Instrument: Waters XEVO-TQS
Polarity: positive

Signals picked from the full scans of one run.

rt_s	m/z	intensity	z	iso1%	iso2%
487	493.196	6.1e5	-	-	-
490	140.062	2.0e6	-	-	-
490	178.851	7.4e5	-	-	-
490	119.131	7.0e5	-	-	-
490	517.711	6.3e5	-	-	-
490	359.227	5.7e5	-	-	-
490	596.761	4.6e5	-	-	-
490	157.856	3.7e5	-	-	-
490	508.046	3.6e5	-	-	-
494	514.703	9.1e5	-	-	-
494	167.074	7.0e5	-	-	-
494	157.600	6.2e5	-	-	-
494	148.767	5.7e5	-	-	-
497	161.825	7.3e5	-	-	-
497	563.989	6.8e5	-	-	-
497	536.850	5.8e5	-	-	-
497	148.639	5.1e5	-	-	-
497	493.260	4.9e5	-	-	-
497	120.156	4.9e5	-	-	-
500	395.135	2.0e6	-	-	-
500	515.087	8.5e5	-	-	-
500	466.440	5.2e5	-	-	-
500	185.700	3.6e5	-	-	-
500	120.092	3.4e5	-	-	-
503	422.275	1.3e6	-	-	-
503	514.575	1.1e6	-	-	-
503	514.639	9.5e5	-	-	-
503	231.274	5.7e5	-	-	-
503	531.089	5.5e5	-	-	-
503	530.641	4.8e5	-	-	-
503	191.077	4.8e5	-	-	-
503	284.849	3.4e5	-	-	-
503	350.713	3.3e5	-	-	-
506	514.447	1.2e6	-	-	-
506	515.151	7.8e5	-	-	-
506	492.492	6.3e5	-	-	-
506	456.839	2.8e5	-	-	-
509	432.708	1.3e6	-	-	-
509	269.231	7.9e5	-	-	-
509	564.437	6.7e5	-	-	-
